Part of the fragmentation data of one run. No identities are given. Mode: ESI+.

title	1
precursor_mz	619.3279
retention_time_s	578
Mass;Abund
617.458;21
615.452;8
587.265;13
574.249;26
573.250;14
561.283;8
560.280;9
559.268;22
547.257;12
546.255;41
545.350;9
545.253;100
532.258;9
529.251;9
518.274;13
504.251;13
500.218;12
489.259;9
488.208;8
486.255;9
486.194;11
485.237;14
476.234;9
473.226;8
472.239;9
470.221;8
460.217;8
456.186;8
444.199;9
431.284;10
431.216;8
269.129;8
251.240;9
172.088;8
150.170;8
137.129;7
$$$$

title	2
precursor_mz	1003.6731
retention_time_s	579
Mass;Abund
662.292;2
661.289;10
660.287;37
659.284;100
614.244;1
613.239;2
586.246;1
585.247;2
$$$$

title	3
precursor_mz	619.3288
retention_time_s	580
Mass;Abund
617.422;11
616.449;23
616.367;17
573.250;28
560.269;12
559.256;28
559.219;17
546.256;47
545.257;100
530.241;12
529.263;16
517.259;11
515.281;11
513.234;23
504.246;17
490.207;11
485.234;19
473.222;16
473.169;11
460.246;14
459.224;21
458.246;18
457.224;14
444.829;11
444.215;15
389.202;11
377.204;12
366.223;12
363.221;13
335.238;11
323.136;11
261.844;11
198.051;11
190.133;11
131.080;14
130.066;12
$$$$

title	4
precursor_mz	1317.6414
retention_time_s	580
Mass;Abund
1313.526;5
1246.604;5
704.902;5
685.295;4
683.267;25
682.269;45
681.266;100
678.253;10
677.258;15
676.256;15
675.255;19
664.241;6
663.258;14
661.296;8
660.284;24
659.284;39
651.267;4
650.244;8
649.227;8
638.296;11
638.249;6
637.299;15
637.235;15
636.239;5
635.233;4
629.194;4
627.303;5
621.247;9
619.292;6
613.282;5
609.241;8
608.235;19
607.230;45
606.103;4
566.885;5
313.120;4
$$$$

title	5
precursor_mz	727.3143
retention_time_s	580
Mass;Abund
724.500;4
682.266;7
681.263;32
677.153;5
661.287;14
660.286;58
659.284;100
641.271;9
637.238;13
636.212;6
623.256;5
622.256;5
621.240;13
615.301;4
614.251;7
613.236;12
608.232;14
607.228;33
602.390;5
587.256;12
586.249;15
586.144;5
585.246;11
583.264;6
562.241;5
561.227;4
555.237;4
547.261;5
547.122;4
546.814;5
545.187;4
543.283;4
537.228;11
519.323;5
381.199;5
378.144;5
$$$$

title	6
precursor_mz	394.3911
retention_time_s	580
Mass;Abund
392.286;43
383.296;49
374.792;51
374.292;57
373.797;48
373.305;44
372.219;46
364.804;46
348.811;48
330.696;52
318.279;43
307.253;44
305.157;49
265.217;55
251.197;100
238.188;42
237.181;51
223.177;56
219.179;58
209.149;51
205.157;64
196.143;43
195.121;48
191.177;45
191.142;56
189.092;57
188.073;45
163.149;56
158.097;54
154.970;55
149.094;45
123.110;47
113.054;51
111.044;44
109.106;74
103.047;79
$$$$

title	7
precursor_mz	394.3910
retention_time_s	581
Mass;Abund
392.174;51
391.329;95
376.392;68
374.804;57
373.286;75
365.310;69
345.204;98
239.236;60
237.188;62
236.113;77
224.168;77
223.035;63
198.141;62
175.088;62
174.089;62
173.134;68
155.146;66
150.026;69
147.106;55
138.086;80
135.080;92
133.978;55
130.998;55
113.061;65
111.044;100
96.088;71
93.077;80
$$$$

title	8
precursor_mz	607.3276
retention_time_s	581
Mass;Abund
605.437;13
605.394;22
605.278;17
604.485;11
591.262;13
580.305;10
578.261;14
577.394;10
576.903;12
575.251;19
573.842;10
548.270;50
547.271;100
547.210;10
533.245;15
522.902;10
487.245;15
474.234;11
469.923;10
461.233;19
460.225;27
453.203;11
447.220;10
446.215;10
434.239;13
433.248;20
353.120;11
335.173;10
270.977;14
261.126;10
260.111;11
247.240;10
158.969;10
150.031;10
141.060;11
115.076;10
$$$$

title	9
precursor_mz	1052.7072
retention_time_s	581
Mass;Abund
1050.637;3
1049.663;3
987.651;3
825.010;3
817.874;3
713.287;3
707.305;3
705.340;3
677.320;3
673.335;3
662.296;6
661.287;14
660.286;44
659.392;3
659.282;100
659.025;3
630.282;3
615.282;3
612.223;3
587.254;3
584.286;3
571.256;3
560.430;3
547.293;3
547.261;3
541.943;3
532.112;4
527.271;3
523.594;3
415.159;4
367.084;3
293.213;3
281.942;3
273.163;3
226.944;3
198.965;3
$$$$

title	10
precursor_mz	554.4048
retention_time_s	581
Mass;Abund
552.894;19
552.400;25
552.357;58
551.895;31
551.819;43
551.622;39
551.437;19
551.355;100
543.879;27
525.287;27
516.342;23
489.809;20
485.792;26
424.119;25
421.894;19
382.747;18
374.303;19
371.183;18
370.225;20
367.313;24
367.180;20
360.688;24
353.191;18
342.186;19
337.139;25
333.186;20
332.127;19
330.743;19
254.144;23
226.949;20
216.928;18
210.115;20
166.085;22
144.043;26
127.105;21
126.928;19
$$$$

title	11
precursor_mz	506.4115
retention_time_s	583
Mass;Abund
504.285;5
503.397;5
479.187;5
476.399;5
467.252;5
465.368;6
459.221;7
458.274;4
447.358;6
437.229;9
426.380;8
425.382;15
424.441;6
424.378;100
419.358;5
382.840;5
371.165;3
367.322;5
340.226;4
331.256;4
280.287;5
270.314;5
256.299;10
243.114;5
223.055;4
219.138;5
165.051;6
160.973;7
144.104;12
$$$$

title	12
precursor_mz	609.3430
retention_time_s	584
Mass;Abund
607.448;16
607.285;53
606.404;21
591.295;18
582.305;29
581.307;100
580.301;48
579.293;19
577.286;32
576.889;16
565.284;48
564.257;15
552.297;15
550.258;18
549.279;19
538.243;20
521.283;19
508.284;15
506.285;15
503.243;23
479.242;30
476.223;23
475.322;14
467.209;17
428.215;17
422.252;15
421.232;24
400.202;17
387.202;14
357.174;15
336.930;22
322.303;15
310.129;16
241.130;15
204.098;17
132.055;16
$$$$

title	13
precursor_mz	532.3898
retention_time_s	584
Mass;Abund
530.420;94
530.289;46
529.867;58
529.297;49
528.130;52
523.389;54
522.356;46
521.928;48
521.874;100
521.366;56
521.197;41
515.416;40
499.337;53
496.323;41
463.286;70
453.775;83
431.272;49
425.226;50
417.258;43
404.727;44
404.295;47
395.218;50
367.309;46
364.170;42
356.832;40
317.115;42
310.277;46
307.919;67
305.181;62
215.091;40
188.103;42
144.078;58
134.089;60
133.084;54
$$$$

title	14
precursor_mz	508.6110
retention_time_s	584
Mass;Abund
506.376;96
505.341;39
505.260;32
497.316;59
491.268;47
469.372;36
468.363;41
466.375;100
465.368;87
465.334;33
462.203;40
453.779;43
442.322;33
425.381;87
424.377;89
421.217;40
384.688;40
381.187;37
356.250;43
306.890;68
302.119;32
301.186;36
288.925;40
279.165;36
277.214;35
270.810;34
255.265;43
255.236;43
254.277;36
240.228;31
226.951;32
223.091;40
216.925;34
209.078;36
155.112;35
135.118;46
$$$$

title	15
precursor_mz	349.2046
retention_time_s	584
Mass;Abund
347.246;83
347.136;100
336.252;54
333.303;63
284.229;61
274.975;66
239.988;52
208.882;55
196.997;49
125.098;63
96.082;62
$$$$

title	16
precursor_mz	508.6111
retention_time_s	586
Mass;Abund
506.416;66
506.377;70
506.297;86
502.469;67
499.867;73
499.353;67
491.441;70
487.386;61
476.478;80
468.345;73
444.351;66
441.281;61
440.349;61
439.369;69
428.372;70
423.153;83
383.180;69
381.289;70
380.271;75
374.215;66
373.226;80
362.217;87
352.911;63
324.175;67
273.190;69
271.325;100
268.304;78
263.181;84
255.144;64
237.222;64
232.149;66
221.119;77
177.111;66
173.079;69
166.090;94
127.040;81
$$$$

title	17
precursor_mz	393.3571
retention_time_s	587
Mass;Abund
391.329;38
391.267;31
391.213;37
390.251;33
389.179;25
363.286;38
362.191;32
354.176;28
346.151;31
337.279;30
333.707;26
329.243;100
329.163;25
319.214;35
303.945;31
295.241;28
268.181;28
263.279;29
262.173;25
262.144;32
259.121;33
240.090;32
235.182;38
230.086;26
209.003;28
203.181;29
182.117;43
179.066;27
173.989;30
154.973;28
151.035;33
149.026;79
144.080;28
140.043;26
134.998;28
134.103;27
$$$$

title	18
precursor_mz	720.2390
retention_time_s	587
Mass;Abund
718.305;37
717.531;56
717.365;50
674.153;42
661.378;37
656.159;35
655.439;37
649.170;64
648.171;50
646.161;100
633.344;37
629.284;42
621.352;36
600.176;34
580.339;39
573.113;37
548.142;36
536.272;47
485.775;42
478.265;40
446.850;34
443.097;35
437.232;34
362.933;45
347.279;36
301.211;36
290.138;37
283.096;34
276.099;34
261.149;41
227.969;43
215.071;42
175.091;41
146.089;36
133.102;41
121.962;42
$$$$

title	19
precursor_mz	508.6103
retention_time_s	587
Mass;Abund
506.341;70
487.303;57
485.807;58
441.340;66
434.175;70
427.351;61
397.118;58
381.196;65
380.799;87
373.716;74
356.927;55
334.823;58
322.121;65
303.238;66
276.966;65
271.325;57
262.181;100
254.290;68
254.145;82
253.253;58
226.948;68
207.094;72
192.059;59
179.106;55
172.089;73
170.084;68
166.134;55
125.139;77
112.081;61
$$$$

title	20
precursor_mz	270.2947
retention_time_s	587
Mass;Abund
268.305;83
247.974;98
213.170;77
212.827;74
196.975;100
189.999;100
188.084;77
180.964;77
111.120;77
107.084;77
76.900;89
$$$$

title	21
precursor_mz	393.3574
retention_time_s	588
Mass;Abund
391.292;100
391.281;69
391.152;56
391.124;49
382.354;53
379.306;58
362.691;84
331.253;74
329.248;47
252.007;53
249.203;62
195.099;49
177.108;56
158.103;67
138.018;55
133.063;66
116.049;59
107.082;49
$$$$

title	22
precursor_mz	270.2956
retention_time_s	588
Mass;Abund
221.857;71
183.190;87
149.058;100
135.012;88
133.980;81
111.085;98
$$$$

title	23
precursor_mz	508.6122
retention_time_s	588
Mass;Abund
506.711;69
506.376;66
506.328;87
499.841;80
481.264;84
471.101;95
468.357;79
467.408;67
467.296;66
465.324;66
458.302;71
451.781;64
443.391;72
441.300;89
439.139;66
435.328;82
428.355;93
381.184;66
379.166;71
378.252;64
373.211;72
288.913;82
271.308;62
256.299;66
252.244;75
243.124;80
232.128;66
227.212;66
227.053;71
225.873;62
219.114;72
188.100;87
167.067;67
133.090;100
122.059;90
$$$$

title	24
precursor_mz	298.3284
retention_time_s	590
Mass;Abund
277.171;72
273.776;100
258.915;73
257.250;73
253.136;78
234.980;68
232.981;67
229.046;97
211.152;68
207.178;72
200.090;78
184.890;83
177.904;83
135.121;60
123.156;92
$$$$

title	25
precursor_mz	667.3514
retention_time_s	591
Mass;Abund
650.288;24
649.305;26
639.321;24
593.273;37
577.281;24
576.268;48
575.265;71
567.286;44
566.284;84
565.280;26
551.299;27
551.252;23
550.285;41
549.282;100
547.235;25
522.292;20
521.285;34
504.247;54
503.245;55
502.352;30
502.236;26
466.236;36
465.228;62
452.216;27
451.213;56
450.283;37
429.328;21
422.250;48
421.235;39
356.258;21
283.265;21
277.234;19
253.136;22
226.951;24
218.929;23
194.096;23
$$$$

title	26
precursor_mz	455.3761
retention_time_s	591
Mass;Abund
453.310;47
453.254;39
452.346;100
441.310;64
439.400;41
439.306;58
424.325;58
415.269;53
413.272;62
408.291;50
385.185;53
382.296;58
380.297;39
337.331;64
336.321;80
331.310;61
330.301;82
323.219;47
321.853;54
321.316;58
319.303;55
312.287;82
301.288;43
290.087;54
254.887;58
226.951;51
217.195;59
160.996;55
151.042;62
148.073;55
147.117;47
$$$$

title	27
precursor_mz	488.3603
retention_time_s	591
Mass;Abund
486.473;46
486.293;44
486.258;66
485.780;64
485.374;64
485.280;100
478.818;39
478.343;48
477.343;41
469.320;37
456.735;54
451.257;42
446.375;47
426.342;38
413.357;36
374.904;43
362.922;51
362.179;37
352.900;44
352.149;51
351.201;53
342.348;58
340.319;39
315.300;44
314.252;50
301.141;47
266.167;48
247.125;37
231.137;43
229.151;42
226.947;40
217.104;45
215.153;42
206.980;43
188.160;36
158.962;38
$$$$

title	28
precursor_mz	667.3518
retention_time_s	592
Mass;Abund
664.465;20
649.296;15
623.327;18
602.239;14
594.273;27
593.273;37
590.283;17
575.272;21
575.262;23
568.286;15
567.289;29
566.287;100
565.282;58
562.258;23
561.249;18
552.262;14
551.265;17
549.284;28
525.240;17
522.291;16
521.298;27
519.229;17
507.275;16
503.262;20
503.236;23
491.198;14
480.243;21
479.246;20
465.228;32
451.208;15
430.915;20
422.246;17
421.256;14
226.950;21
173.078;15
153.128;14
$$$$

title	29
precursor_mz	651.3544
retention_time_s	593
Mass;Abund
649.453;32
634.309;24
633.310;56
620.792;15
620.415;17
588.268;53
587.260;35
583.345;18
578.291;30
577.282;17
574.275;18
573.279;27
564.254;23
561.276;25
560.266;58
559.270;100
556.256;21
528.248;16
521.261;33
517.251;15
491.247;19
489.230;27
473.369;17
424.194;15
396.230;16
394.181;16
360.296;17
355.263;15
353.248;18
320.869;18
257.174;15
243.951;15
226.951;16
214.022;21
158.965;33
137.048;16
$$$$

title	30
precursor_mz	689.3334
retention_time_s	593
Mass;Abund
687.513;25
687.398;18
661.281;25
660.309;17
658.276;16
643.246;26
615.258;21
600.236;24
589.267;51
588.270;100
587.264;44
584.234;40
573.248;16
569.257;16
566.273;45
565.284;30
559.409;17
559.276;26
555.249;26
549.286;18
539.246;19
532.269;18
521.325;16
472.235;18
441.277;17
413.920;17
384.162;19
342.095;16
299.045;18
259.159;19
254.056;16
226.149;18
216.927;17
207.035;17
173.095;18
137.057;17
$$$$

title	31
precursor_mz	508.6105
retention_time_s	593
Mass;Abund
506.515;56
505.341;64
502.671;73
500.353;64
499.361;49
490.507;61
471.106;52
469.358;49
441.341;51
441.257;48
438.231;52
427.302;52
409.205;83
408.360;51
401.995;61
379.283;64
327.202;71
319.797;53
291.193;59
283.264;76
268.178;71
257.301;53
256.299;100
243.947;53
240.905;53
221.176;95
217.142;53
211.132;49
200.101;63
151.035;49
149.106;64
133.088;76
$$$$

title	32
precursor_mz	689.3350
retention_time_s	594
Mass;Abund
687.471;29
685.440;43
657.271;30
643.275;28
603.287;55
600.251;27
589.277;27
588.266;79
587.254;100
586.252;44
585.244;30
584.241;58
583.231;47
579.297;58
573.244;59
567.274;28
566.890;27
566.296;37
532.287;31
501.229;51
486.917;28
446.325;26
438.331;27
418.333;29
411.341;45
393.099;34
374.901;28
374.227;34
343.189;31
329.095;31
303.120;26
267.165;28
226.948;37
183.061;30
173.101;31
143.112;38
$$$$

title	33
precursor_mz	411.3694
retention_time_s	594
Mass;Abund
409.279;28
397.350;100
393.346;35
391.782;42
377.301;40
352.280;57
350.195;39
347.041;41
345.911;38
341.341;38
319.302;31
317.286;32
289.203;38
280.301;33
271.224;33
267.217;40
253.197;37
251.198;40
239.179;52
231.089;41
220.168;34
217.166;31
213.123;35
201.119;37
179.172;35
175.110;38
156.095;41
145.102;35
133.098;41
123.084;45
109.102;37
$$$$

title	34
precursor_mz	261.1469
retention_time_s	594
Mass;Abund
259.116;51
259.079;100
190.041;51
173.106;53
154.973;74
130.962;45
$$$$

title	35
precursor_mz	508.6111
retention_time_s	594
Mass;Abund
506.383;52
506.335;30
492.550;29
478.753;35
477.848;34
472.127;32
471.341;29
471.103;32
469.357;30
467.783;33
451.177;30
445.395;30
444.314;45
443.261;41
437.228;37
394.276;30
393.841;30
379.282;100
376.262;32
373.715;41
371.165;31
326.134;44
308.892;28
305.909;41
283.168;28
281.141;33
272.323;29
270.314;31
270.199;30
267.188;30
261.136;34
256.298;29
239.163;30
237.014;30
220.165;33
192.004;37
$$$$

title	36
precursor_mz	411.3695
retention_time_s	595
Mass;Abund
409.217;70
409.180;45
394.359;52
384.938;34
371.170;48
367.974;44
353.278;37
352.284;41
339.310;37
337.295;39
319.306;45
301.221;53
289.088;38
277.917;49
275.266;42
261.255;61
261.146;53
245.065;41
238.732;40
233.221;44
227.143;39
215.025;48
203.178;43
201.169;40
191.178;51
187.146;93
187.116;44
185.213;60
175.109;59
161.130;38
161.093;44
157.106;44
145.102;100
143.141;48
135.113;91
129.065;39
$$$$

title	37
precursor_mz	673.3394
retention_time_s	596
Mass;Abund
671.447;42
671.416;40
670.922;31
669.970;44
669.922;36
656.286;39
655.293;45
638.896;43
634.310;31
633.322;44
632.354;40
612.899;34
609.262;30
604.371;34
601.280;70
600.274;77
599.259;100
583.262;59
579.289;31
573.252;32
557.204;44
537.931;31
537.219;31
536.109;31
524.283;33
469.920;30
431.376;31
429.215;30
414.949;30
355.214;34
331.174;30
312.297;43
304.278;34
248.096;34
226.947;34
197.979;30
$$$$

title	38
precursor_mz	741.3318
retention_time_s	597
Mass;Abund
741.332;8
739.422;7
739.349;9
697.275;10
696.301;7
695.287;27
675.311;14
674.306;52
673.300;100
655.294;9
651.265;8
649.284;7
636.284;7
627.247;10
623.248;16
622.254;14
621.248;33
619.262;7
609.250;11
602.274;8
601.266;8
600.268;11
599.258;29
585.263;9
581.250;7
554.232;7
520.325;7
501.194;7
492.261;10
490.665;7
488.220;7
483.228;7
329.239;7
215.095;7
213.065;8
181.130;8
$$$$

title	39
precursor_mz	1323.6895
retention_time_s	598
Mass;Abund
677.312;1
676.304;2
675.307;10
674.302;38
673.300;100
$$$$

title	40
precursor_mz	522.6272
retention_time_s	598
Mass;Abund
520.612;44
520.422;52
519.833;44
519.403;86
504.379;57
504.318;50
503.366;43
503.303;46
501.778;63
459.342;44
455.256;43
454.276;56
399.254;44
385.200;52
377.707;43
345.134;50
320.862;49
294.134;50
293.142;64
289.264;54
279.119;49
273.117;64
272.332;55
271.325;62
270.324;52
251.130;43
228.023;43
223.091;55
214.074;62
191.070;67
182.894;61
179.068;44
169.038;52
156.039;100
140.010;74
97.023;54
$$$$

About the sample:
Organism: Cyanobacteria
Acquired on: maXis
Study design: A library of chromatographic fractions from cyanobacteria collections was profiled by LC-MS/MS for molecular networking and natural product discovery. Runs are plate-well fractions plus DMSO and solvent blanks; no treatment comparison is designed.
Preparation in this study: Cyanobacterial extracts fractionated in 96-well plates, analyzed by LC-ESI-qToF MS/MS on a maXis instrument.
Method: LC-ESI-qToF MS/MS, maXis
Title: Cyanobacteria
Accession: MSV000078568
